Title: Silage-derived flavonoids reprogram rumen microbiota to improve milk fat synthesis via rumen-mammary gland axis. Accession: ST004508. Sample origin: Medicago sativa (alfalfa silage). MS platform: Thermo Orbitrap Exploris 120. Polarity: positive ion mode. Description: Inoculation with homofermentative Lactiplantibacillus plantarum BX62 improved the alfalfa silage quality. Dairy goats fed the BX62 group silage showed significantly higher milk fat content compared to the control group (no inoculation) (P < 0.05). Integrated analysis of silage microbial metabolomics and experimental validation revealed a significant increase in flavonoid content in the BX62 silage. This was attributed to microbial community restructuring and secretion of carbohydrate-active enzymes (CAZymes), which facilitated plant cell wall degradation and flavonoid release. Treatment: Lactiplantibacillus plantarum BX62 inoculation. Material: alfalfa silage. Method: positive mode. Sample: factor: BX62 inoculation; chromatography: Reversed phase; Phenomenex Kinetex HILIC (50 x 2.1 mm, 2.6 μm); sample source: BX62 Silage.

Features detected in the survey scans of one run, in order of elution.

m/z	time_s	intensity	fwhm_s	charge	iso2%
81.5204	2	6.7e6	2	-	-
102.0912	2	7.2e6	1	-	-
98.9752	2	4.4e6	1	-	-
80.0494	5	3.5e6	16	-	-
81.5205	6	6.2e6	3	-	-
98.9752	6	4.3e6	4	-	-
102.0912	7	7.5e6	3	-	-
81.5205	11	5.6e6	3	-	-
102.0912	12	6.2e6	3	-	-
102.0912	15	6.9e6	5	-	-
79.0211	16	5.6e6	5	-	-
125.0248	18	5.9e6	2	-	-
173.0293	18	5.7e6	4	-	-
227.0397	18	1.6e6	3	-	-
219.1074	19	6.0e6	2	-	-
159.0500	19	5.2e6	3	-	-
245.0503	19	4.0e6	3	1	17
175.0449	19	3.7e6	3	-	-
319.1962	19	2.9e6	3	1	-
307.0120	19	2.7e6	2	1	26
141.0395	19	2.4e6	3	-	-
263.1336	19	1.9e6	3	-	-
274.9689	19	1.6e6	1	-	-
317.0161	19	1.6e6	2	-	-
175.0813	19	1.5e6	3	-	-
297.9856	19	1.5e6	2	-	-
315.0771	19	1.4e6	2	-	-
120.0196	19	9.9e6	3	-	-
166.0510	19	7.9e6	3	1	10
162.0296	19	7.7e6	3	1	10
202.0559	19	7.1e6	3	1	14
179.0398	19	6.4e6	3	1	13
179.0762	19	3.2e6	2	-	-
217.0743	19	3.2e6	3	-	-
200.0591	19	2.7e6	3	-	-
244.1028	19	2.6e6	3	-	-
202.0922	19	2.4e6	3	-	-
215.0398	19	2.1e6	3	-	-
160.0453	19	2.1e6	2	-	-
219.0902	19	1.9e6	2	-	-
301.0611	19	1.8e6	2	-	-
273.0302	19	1.8e6	2	-	-
403.1660	19	1.3e6	2	-	-
268.0330	19	9.9e6	2	1	11
90.5256	19	9.9e6	3	-	-
79.0177	19	9.6e6	3	-	-
469.0202	19	9.5e6	2	1	23
343.0208	19	9.3e6	2	-	-
468.0232	19	8.8e6	2	-	-
343.1085	19	7.0e6	2	1	25
340.9873	19	7.0e6	2	1	22
116.9857	19	5.8e6	3	-	-
482.9995	19	5.4e6	2	-	-
219.0537	19	5.0e6	3	-	-
282.9997	19	4.9e6	2	1	37
200.0229	19	4.8e6	3	-	-
425.0113	19	4.8e6	2	-	-
345.0179	19	4.6e6	2	1	-
344.0220	19	4.0e6	2	-	-
426.0120	19	4.0e6	1	-	-
182.0660	19	3.5e6	3	-	-
177.0431	19	3.2e6	2	-	-
427.0100	19	3.2e6	2	-	-
484.9978	19	3.0e6	2	-	-
177.0067	19	3.0e6	3	-	-
277.0079	19	2.9e6	2	-	-
367.0209	19	2.8e6	2	1	-
158.0123	19	2.2e6	3	-	-
137.0293	19	2.2e6	2	-	-
525.0121	19	2.2e6	1	-	-
91.0358	19	2.2e6	3	-	-
385.0314	19	2.1e6	2	1	51
139.0177	19	1.9e6	3	-	-
569.0218	19	1.9e6	1	1	-
289.0612	19	1.9e6	2	-	-
94.5450	19	1.9e6	3	-	-
301.0082	19	1.8e6	2	-	-
567.0237	19	1.8e6	1	-	-
527.0111	19	1.6e6	1	-	-
385.0675	19	1.6e6	1	-	-
156.0504	19	1.6e6	3	-	-
157.0344	19	1.4e6	3	-	-
549.0128	19	1.4e6	1	-	-
401.0093	19	1.3e6	2	-	-
526.0139	19	1.3e6	1	-	-
214.0920	19	1.3e6	3	-	-
265.0249	19	1.3e6	2	-	-
112.0680	19	1.2e6	3	-	-
301.0443	20	9.6e6	2	1	55
256.9644	20	8.6e6	2	-	-
72.0279	20	7.5e6	2	-	-
382.9985	20	7.3e6	2	1	23
282.0134	20	6.3e6	2	1	-
102.5525	20	5.8e6	2	-	-
103.5603	20	3.8e6	2	-	-
91.0445	20	3.6e6	2	-	-
398.9761	20	3.6e6	2	-	-
89.5447	20	3.4e6	2	-	-
361.1190	20	3.3e6	2	1	32
484.0011	20	3.3e6	2	-	-
84.0373	20	2.7e6	2	-	-
274.9757	20	2.5e6	1	-	-
78.5288	20	2.5e6	2	-	-
91.0140	20	2.0e6	2	-	-
319.0544	20	2.0e6	2	-	-
72.0090	20	1.9e6	3	-	-
568.0254	20	1.8e6	1	-	-
307.0624	20	1.6e6	2	-	-
141.0507	20	1.6e6	2	-	-
92.0253	20	1.6e6	3	-	-
247.0146	20	1.4e6	2	-	-
175.0270	20	1.4e6	3	-	-
90.0280	20	1.3e6	3	-	-
322.9864	20	6.2e6	2	1	38
71.5295	20	6.0e6	2	-	-
75.0322	20	6.0e6	3	-	-
329.1042	20	3.9e6	1	1	-
70.5142	20	3.2e6	2	-	-
315.0886	20	2.9e6	2	-	-
338.9640	20	2.8e6	1	-	-
95.0436	20	2.3e6	3	-	-
71.5308	20	1.9e6	3	-	-
245.0807	20	1.8e6	1	-	-
453.1058	20	1.7e6	1	-	-
422.9879	20	1.6e6	1	-	-
127.0250	20	1.3e6	3	-	-
134.0447	21	7.7e6	1	-	-
229.1032	21	6.8e6	2	-	-
115.0865	21	4.9e6	2	-	-
215.0875	21	4.4e6	2	-	-
351.0775	21	4.2e6	1	-	-
218.0330	21	1.8e6	1	-	-
420.9638	21	1.7e6	1	-	-
294.9294	21	1.3e6	1	-	-
278.9519	21	9.6e6	2	1	28
263.0613	21	5.9e6	1	-	-
253.9912	21	2.7e6	1	-	-
249.0284	21	2.4e6	2	-	-
98.5319	21	2.0e6	1	-	-
122.5368	21	1.9e6	3	-	-
215.0513	21	1.0e7	2	-	-
271.0066	21	3.1e6	2	-	-
158.0298	21	3.0e6	2	-	-
376.9293	21	2.6e6	2	-	-
253.0072	21	1.4e6	2	-	-
307.0429	21	1.4e6	2	-	-
114.8930	22	7.4e6	2	-	-
185.0686	22	7.2e6	3	-	-
171.0529	22	6.9e6	3	-	-
209.9566	22	5.0e6	2	-	-
247.9124	22	4.3e6	2	-	-
270.9618	22	3.0e6	2	-	-
234.9171	22	2.5e6	2	-	-
344.9991	22	2.2e6	2	-	-
308.9630	22	1.8e6	2	-	-
242.9670	22	1.7e6	2	-	-
138.9382	22	1.5e6	2	-	-
86.0599	22	9.9e6	2	-	-
223.0245	22	6.8e6	3	-	-
179.9823	22	6.6e6	2	-	-
151.9510	22	4.6e6	2	-	-
273.1212	22	2.2e6	2	-	-
286.9929	22	1.9e6	2	-	-
282.9053	22	1.8e6	2	-	-
324.9493	22	1.7e6	2	-	-
300.9046	22	1.7e6	2	-	-
306.9495	22	1.7e6	2	-	-
353.9758	22	1.6e6	2	-	-
167.9647	22	1.6e6	2	-	-
332.8943	22	1.4e6	2	-	-
406.9401	22	1.3e6	2	-	-
241.9648	22	4.4e6	2	-	-
396.9816	22	3.6e6	2	-	-
365.9868	22	3.2e6	2	-	-
378.9821	22	2.8e6	2	-	-
168.9487	22	2.6e6	2	-	-
336.9603	22	2.2e6	2	-	-
383.9864	22	1.7e6	2	-	-
354.9600	22	1.7e6	2	-	-
195.0861	23	6.5e6	3	-	-
191.0315	23	6.5e6	2	-	-
222.0197	23	5.4e6	2	-	-
204.0089	23	3.9e6	7	-	-
399.0088	23	3.3e6	2	-	-
231.9883	23	2.5e6	2	-	-
309.0585	23	2.1e6	5	-	-
393.0334	23	1.6e6	2	-	-
158.0212	23	1.5e6	2	-	-
106.0860	23	1.3e6	3	-	-
212.0683	23	6.5e6	2	-	-
279.0475	23	3.7e6	4	-	-
303.1105	23	3.4e6	2	2	-
263.6023	23	2.9e6	1	-	-
349.1090	23	2.3e6	3	-	-
161.0209	23	2.1e6	2	-	-
260.0529	23	1.5e6	3	-	-
352.1088	23	1.3e6	2	-	-
319.1055	24	8.7e6	2	-	-
183.0551	24	8.2e6	1	-	-
471.1559	24	6.3e6	2	-	-
87.5340	24	4.2e6	2	-	-
392.1401	24	4.1e6	2	-	-
269.1346	24	4.1e6	2	-	-
226.5840	24	3.9e6	2	-	-
246.0992	24	3.8e6	1	-	-
216.0714	24	3.7e6	2	-	-
318.1395	24	3.4e6	1	-	-
241.1028	24	3.2e6	2	-	-
365.0847	24	2.9e6	4	-	-
193.9976	24	2.9e6	1	-	-
138.5499	24	2.5e6	2	-	-
232.0844	24	2.3e6	2	-	-
99.0420	24	2.2e6	1	-	-
366.1247	24	2.2e6	3	-	-
186.0793	24	2.0e6	2	-	-
150.5588	24	1.9e6	3	-	-
151.0566	24	1.8e6	2	-	-
395.0948	24	1.8e6	3	-	-
215.0762	24	1.6e6	1	-	-
190.0563	24	1.5e6	1	-	-
270.0932	24	1.3e6	2	-	-
78.5288	24	6.4e6	2	-	-
343.1712	24	6.2e6	1	-	-
394.1555	24	5.7e6	1	-	-
244.1031	24	5.5e6	2	-	-
218.0870	24	4.9e6	2	-	-
168.0419	24	4.8e6	3	-	-
165.0506	24	4.7e6	2	-	-
172.0453	24	4.7e6	5	-	-
256.1025	24	4.4e6	1	-	-
295.0870	24	4.3e6	3	-	-
387.1439	24	4.1e6	2	-	-
369.1239	24	3.8e6	1	-	-
155.0550	24	3.8e6	1	-	-
315.1401	24	3.8e6	1	-	-
415.1748	24	3.6e6	1	-	-
186.0609	24	3.5e6	4	-	-
449.1980	24	3.2e6	1	-	-
255.1189	24	3.0e6	2	-	-
290.1084	24	2.8e6	2	-	-
107.0308	24	2.5e6	2	-	-
422.1513	24	2.3e6	2	-	-
384.1975	24	2.1e6	1	-	-
337.0977	24	2.0e6	2	-	-
385.1015	24	2.0e6	1	-	-
347.1657	24	1.8e6	1	-	-
167.5706	24	1.8e6	1	-	-
175.5595	24	1.8e6	2	-	-
125.0249	24	1.6e6	1	-	-
98.0254	24	1.6e6	2	-	-
235.0662	24	1.6e6	2	-	-
186.0428	24	1.6e6	2	-	-
240.0377	24	1.5e6	2	-	-
487.1331	24	1.5e6	3	-	-
286.1503	24	1.4e6	6	-	-
386.1599	24	1.4e6	1	-	-
337.1342	24	1.3e6	3	-	-
191.0225	24	8.8e6	2	-	-
293.0542	24	8.7e6	2	-	-
216.0539	24	8.6e6	2	-	-
91.0445	24	7.4e6	2	-	-
232.1026	24	6.0e6	2	-	-
214.0386	24	6.0e6	2	-	-
98.9751	24	5.6e6	3	-	-
244.0492	24	5.6e6	2	-	-
205.0556	24	5.4e6	2	-	-
189.0606	24	4.8e6	2	-	-
351.0692	24	4.7e6	3	-	-
353.1292	24	4.7e6	2	-	-
86.5175	24	4.2e6	2	-	-
145.0989	24	4.2e6	3	-	-
240.1079	24	3.9e6	2	-	-
221.0331	24	3.8e6	2	-	-
108.0386	24	3.7e6	2	-	-
271.0963	24	3.4e6	2	-	-
82.0393	24	3.4e6	2	-	-
386.2136	24	3.3e6	2	-	-
158.9962	24	3.3e6	3	-	-
230.0870	24	3.3e6	2	-	-
219.0713	24	3.2e6	2	-	-
353.1831	24	3.2e6	2	-	-
191.0395	24	3.2e6	2	-	-
159.0326	24	3.2e6	3	-	-
161.0475	24	2.9e6	1	-	-
276.1288	24	2.9e6	1	-	-
285.1119	24	2.8e6	3	-	-
307.0880	24	2.5e6	3	-	-
311.0649	24	2.5e6	2	-	-
177.0605	24	2.5e6	1	-	-
248.0802	24	2.3e6	2	-	-
203.0314	24	2.3e6	4	-	-
95.5228	24	2.2e6	2	-	-
256.0855	24	2.2e6	1	-	-
215.0400	24	2.0e6	1	-	-
346.2444	24	2.0e6	3	-	-
262.0598	24	2.0e6	2	-	-
263.0612	24	1.9e6	3	-	-
313.1523	24	1.9e6	2	-	-
338.1114	24	1.9e6	4	-	-
438.1284	24	1.9e6	4	-	-
289.1066	24	1.8e6	1	-	-
236.1489	24	1.8e6	5	-	-
367.1087	24	1.7e6	2	-	-
274.1051	24	1.7e6	2	-	-
112.0279	24	1.5e6	2	-	-
410.1335	24	1.4e6	2	-	-
234.5728	24	1.4e6	3	-	-
146.5385	24	1.3e6	3	-	-
140.0017	25	8.6e6	3	-	-
203.1499	25	8.0e6	14	-	-
246.0647	25	7.2e6	2	-	-
146.1173	25	6.2e6	3	-	-
205.0382	25	5.2e6	2	-	-
87.5253	25	4.4e6	2	-	-
232.0486	25	3.8e6	2	-	-
99.0333	25	3.8e6	3	-	-
263.0526	25	3.5e6	3	-	-
249.0817	25	3.1e6	2	-	-
235.0478	25	2.9e6	5	-	-
264.0747	25	2.9e6	1	-	-
383.0858	25	2.9e6	2	-	-
331.1713	25	2.8e6	2	-	-
323.0644	25	2.8e6	2	-	-
402.1909	25	2.6e6	1	-	-
273.1919	25	2.5e6	3	-	-
440.1444	25	2.4e6	2	-	-
235.1023	25	2.3e6	1	-	-
188.0228	25	2.1e6	3	-	-
303.2276	25	2.1e6	1	-	-
167.0518	25	2.0e6	2	-	-
231.0176	25	2.0e6	2	-	-
369.1067	25	1.9e6	1	-	-
375.1440	25	1.8e6	1	-	-
180.0992	25	1.7e6	2	-	-
94.5149	25	1.7e6	5	-	-
360.2236	25	1.7e6	3	-	-
77.0203	25	1.6e6	1	-	-
279.0384	25	1.6e6	2	-	-
187.1076	25	1.6e6	4	-	-
336.0959	25	1.6e6	2	-	-
306.0857	25	1.6e6	2	-	-
341.1113	25	1.6e6	2	-	-
356.2178	25	1.5e6	3	-	-
341.0755	25	1.5e6	1	-	-
219.1084	25	8.6e6	3	-	-
175.1075	25	6.3e6	3	-	-
78.5201	25	5.5e6	2	-	-
219.1338	25	3.4e6	4	-	-
377.1594	25	3.4e6	1	-	-
275.0526	25	3.2e6	5	-	-
322.1173	25	3.2e6	2	-	-
289.1872	25	3.1e6	3	-	-
231.0265	25	3.0e6	5	-	-
219.0175	25	2.9e6	2	-	-
208.0135	25	2.8e6	1	-	-
454.1599	25	2.7e6	2	-	-
404.2068	25	2.6e6	1	-	-
146.0922	25	2.6e6	3	-	-
290.1446	25	2.5e6	2	-	-
408.1712	25	2.5e6	2	-	-
273.1117	25	2.3e6	2	-	-
213.0634	25	2.3e6	3	-	-
251.0794	25	2.0e6	2	-	-
216.0901	25	1.7e6	2	-	-
323.1939	25	1.7e6	2	-	-
258.1445	25	1.6e6	4	-	-
424.1487	25	1.5e6	1	-	-
246.1447	25	1.4e6	5	-	-
283.0324	25	1.3e6	2	-	-
218.0333	25	1.3e6	3	-	-
321.0584	25	1.3e6	7	-	-
247.1287	25	6.4e6	5	-	-
418.2223	25	6.0e6	2	-	-
336.1326	25	4.9e6	2	-	-
217.1287	25	4.7e6	3	-	-
402.2451	25	4.3e6	2	-	-
255.0741	25	4.2e6	4	-	-
241.1545	25	4.1e6	4	-	-
320.1012	25	3.9e6	3	-	-
126.0662	25	3.9e6	5	-	-
278.0908	25	3.9e6	2	-	-
377.1956	25	3.2e6	1	-	-
170.0575	25	3.2e6	2	-	-
174.1122	25	3.2e6	5	-	-
416.2068	25	3.1e6	3	-	-
160.0965	25	2.9e6	7	-	-
304.1242	25	2.3e6	2	-	-
257.9929	25	2.3e6	3	-	-
306.1221	25	2.2e6	2	-	-
352.1270	25	1.8e6	4	-	-
331.0425	25	1.6e6	4	-	-
350.1114	25	1.6e6	3	-	-
306.1481	25	1.5e6	3	-	-
220.0367	26	1.0e7	3	1	-
269.1606	26	9.9e6	10	1	-
301.1430	26	6.8e6	2	-	-
345.1867	26	6.1e6	2	-	-
194.0325	26	4.8e6	8	-	-
133.0315	26	4.5e6	3	-	-
148.0424	26	4.5e6	9	-	-
